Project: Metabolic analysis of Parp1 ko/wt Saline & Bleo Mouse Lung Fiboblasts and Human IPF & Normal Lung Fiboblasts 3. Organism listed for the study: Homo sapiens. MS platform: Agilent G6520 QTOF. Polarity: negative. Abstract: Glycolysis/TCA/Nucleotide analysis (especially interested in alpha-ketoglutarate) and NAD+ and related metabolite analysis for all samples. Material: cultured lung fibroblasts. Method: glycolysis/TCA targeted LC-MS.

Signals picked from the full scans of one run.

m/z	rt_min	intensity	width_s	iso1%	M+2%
230.912	25.23	4.9e2	9	-	-
173.079	25.25	6.3e2	7	-	-
121.030	25.25	5.1e2	38	-	-
313.907	25.27	1.2e3	59	-	-
176.982	25.27	9.0e2	19	-	-
191.018	25.27	7.2e2	27	-	-
255.821	25.28	5.8e2	49	-	-
276.934	25.30	9.7e2	12	-	-
208.072	25.30	8.0e2	12	-	-
143.109	25.30	7.4e2	11	-	-
440.866	25.32	8.6e2	10	-	-
856.985	25.35	5.9e2	13	-	-
958.253	25.35	5.1e2	11	-	-
324.944	25.35	4.9e2	7	-	-
354.955	25.35	4.7e2	11	-	-
157.120	25.37	1.2e3	14	-	-
310.898	25.37	6.8e2	7	-	-
1080.017	25.37	5.8e2	15	-	-
959.972	25.38	1.0e3	9	-	-
198.999	25.38	6.9e2	52	-	-
982.409	25.38	5.4e2	9	-	-
827.979	25.40	7.1e2	14	-	-
177.042	25.40	6.0e2	7	-	-
249.038	25.43	1.1e3	32	-	-
364.890	25.43	7.4e2	7	-	-
287.911	25.43	6.5e2	21	-	-
230.913	25.43	5.3e2	7	-	-
260.917	25.45	1.1e3	48	-	-
176.979	25.45	5.5e2	12	-	-
116.967	25.46	7.8e2	19	-	-
263.053	25.46	4.7e2	14	-	-
276.930	25.48	1.3e3	34	-	-
152.935	25.48	4.9e2	7	-	-
157.123	25.50	1.1e3	61	-	-
143.106	25.51	6.5e2	24	-	-
171.134	25.51	5.3e2	13	-	-
173.076	25.53	7.9e2	76	-	-
397.866	25.53	5.4e2	7	-	-
171.102	25.53	5.3e2	16	-	-
94.980	25.53	4.8e2	11	-	-
325.016	25.53	4.8e2	20	-	-
227.200	25.55	5.0e2	6	-	-
285.100	25.56	1.1e3	57	-	-
230.916	25.56	4.9e2	8	-	-
331.920	25.58	8.8e2	17	-	-
354.953	25.58	6.7e2	42	-	-
856.978	25.58	6.5e2	18	-	-
209.068	25.58	5.3e2	23	-	-
1080.006	25.60	6.0e2	38	-	-
211.928	25.61	4.8e2	9	-	-
174.058	25.61	4.7e2	20	-	-
440.871	25.63	1.1e3	37	-	-
352.853	25.63	4.9e2	12	-	-
235.178	25.65	4.7e2	20	-	-
261.058	25.66	1.2e3	16	-	-
285.096	25.66	8.6e2	8	-	-
191.017	25.68	8.2e2	22	-	-
518.850	25.68	4.7e2	6	-	-
208.073	25.70	8.1e2	24	-	-
255.817	25.70	6.1e2	8	-	-
177.043	25.70	5.7e2	12	-	-
281.246	25.71	5.8e2	10	-	-
982.400	25.75	5.5e2	8	-	-
196.904	25.76	4.9e2	12	-	-
176.983	25.78	5.3e2	7	-	-
257.817	25.78	4.9e2	50	-	-
214.911	25.80	6.8e2	19	-	-
370.867	25.80	5.5e2	31	-	-
289.909	25.80	5.4e2	14	-	-
209.932	25.81	1.3e3	24	-	-
285.044	25.81	4.9e2	8	-	-
198.954	25.83	5.5e2	16	-	-
318.884	25.83	4.7e2	13	-	-
984.004	25.86	1.2e3	61	-	-
143.106	25.86	7.6e2	11	-	-
260.920	25.88	8.0e2	9	-	-
364.884	25.88	5.9e2	11	-	-
338.897	25.90	1.0e3	41	-	-
152.936	25.90	6.4e2	17	-	-
249.036	25.93	1.1e3	35	-	-
331.916	25.93	8.8e2	16	-	-
176.980	25.93	5.2e2	9	-	-
248.044	25.93	5.1e2	12	-	-
261.059	25.95	1.2e3	7	-	-
329.920	25.96	9.2e2	95	-	-
199.000	25.96	8.5e2	30	-	-
137.934	25.96	7.4e2	17	-	-
442.866	25.96	5.0e2	6	-	-
212.928	25.96	4.7e2	15	-	-
959.977	25.98	1.0e3	43	-	-
310.898	25.98	9.8e2	10	-	-
116.963	25.98	6.4e2	7	-	-
261.056	26.00	1.0e3	31	-	-
439.879	26.00	5.3e2	12	-	-
398.862	26.00	4.8e2	19	-	-
440.867	26.01	9.5e2	12	-	-
982.502	26.01	5.9e2	9	-	-
157.123	26.03	1.1e3	21	-	-
1034.984	26.05	6.1e2	9	-	-
134.893	26.06	8.3e2	24	-	-
230.915	26.06	5.5e2	22	-	-
398.857	26.06	5.0e2	9	-	-
331.920	26.08	8.6e2	9	-	-
211.930	26.08	7.4e2	7	-	-
199.001	26.08	6.1e2	5	-	-
274.881	26.08	5.6e2	19	-	-
299.006	26.08	5.2e2	17	-	-
909.055	26.09	6.7e2	78	-	-
171.100	26.09	5.3e2	8	-	-
198.952	26.11	5.4e2	10	-	-
198.998	26.13	9.4e2	11	-	-
984.015	26.13	8.8e2	6	-	-
194.933	26.13	6.5e2	10	-	-
311.907	26.14	9.3e2	9	-	-
208.070	26.14	7.2e2	8	-	-
299.002	26.16	5.1e2	18	-	-
249.035	26.19	1.2e3	6	-	-
331.917	26.19	1.1e3	45	-	-
366.887	26.19	5.0e2	14	-	-
310.903	26.21	8.0e2	14	-	-
152.935	26.23	4.9e2	22	-	-
284.265	26.24	5.4e2	8	-	-
211.930	26.26	6.1e2	8	-	-
354.956	26.28	7.2e2	17	-	-
233.921	26.29	1.3e3	12	-	-
311.909	26.29	9.7e2	49	-	-
171.101	26.29	5.2e2	6	-	-
397.864	26.29	5.1e2	8	-	-
313.907	26.31	1.2e3	59	-	-
345.012	26.33	1.3e3	8	-	-
551.027	26.33	1.2e3	3	-	-
427.015	26.33	1.2e3	4	-	-
509.017	26.33	1.2e3	3	-	-
857.974	26.33	1.2e3	40	-	-
940.005	26.33	1.1e3	5	-	-
989.015	26.33	9.7e2	8	-	-
1080.011	26.33	8.4e2	35	-	-
673.023	26.33	8.0e2	6	-	-
999.008	26.33	7.7e2	10	-	-
256.238	26.33	7.3e2	21	-	-
1090.037	26.33	7.3e2	5	-	-
935.961	26.33	6.8e2	5	-	-
281.248	26.33	6.6e2	16	-	-
725.530	26.33	6.1e2	6	-	-
227.200	26.33	5.5e2	14	-	-
910.005	26.33	5.4e2	11	-	-
262.060	26.33	5.3e2	14	-	-
352.857	26.33	5.1e2	14	-	-
305.249	26.33	4.8e2	7	-	-
693.971	26.34	8.8e2	5	-	-
310.900	26.36	1.2e3	36	-	-
338.895	26.36	9.5e2	42	-	-
174.057	26.36	5.3e2	22	-	-
116.967	26.38	8.0e2	28	-	-
214.916	26.38	6.6e2	19	-	-
440.871	26.39	9.2e2	40	-	-
198.998	26.39	7.9e2	35	-	-
276.932	26.41	1.1e3	48	-	-
364.884	26.41	6.5e2	11	-	-
143.106	26.41	6.2e2	23	-	-
796.030	26.41	5.0e2	6	-	-
253.018	26.41	4.7e2	13	-	-
176.983	26.43	6.6e2	23	-	-
198.953	26.43	5.5e2	13	-	-
241.216	26.43	5.3e2	44	-	-
209.066	26.44	6.0e2	15	-	-
397.866	26.46	4.8e2	5	-	-
171.138	26.53	7.3e2	19	-	-
1034.992	26.53	7.2e2	83	-	-
212.928	26.53	5.2e2	10	-	-
138.935	26.54	5.2e2	6	-	-
1046.004	26.56	1.3e3	7	-	-
256.234	26.56	1.1e3	54	-	-
284.268	26.56	1.1e3	8	-	-
1010.022	26.56	9.0e2	20	-	-
796.020	26.56	8.6e2	5	-	-
969.002	26.56	7.5e2	12	-	-
709.938	26.56	6.8e2	39	-	-
887.986	26.56	5.5e2	8	-	-
325.013	26.58	4.8e2	35	-	-
274.880	26.59	5.6e2	17	-	-
171.134	26.59	5.0e2	12	-	-
260.919	26.61	9.3e2	50	-	-
287.910	26.61	9.3e2	69	-	-
176.980	26.61	5.6e2	12	-	-
177.038	26.63	6.7e2	12	-	-
96.969	26.63	6.1e2	50	-	-
285.047	26.63	4.7e2	46	-	-
256.237	26.64	9.1e2	9	-	-
137.937	26.64	5.1e2	26	-	-
314.906	26.66	1.3e3	29	-	-
176.044	26.66	1.2e3	52	-	-
209.065	26.66	5.4e2	23	-	-
230.915	26.66	4.9e2	13	-	-
212.935	26.66	4.9e2	7	-	-
162.838	26.67	7.5e2	10	-	-
1079.997	26.67	5.3e2	12	-	-
984.005	26.69	1.0e3	22	-	-
186.972	26.69	8.4e2	71	-	-
313.907	26.71	7.4e2	28	-	-
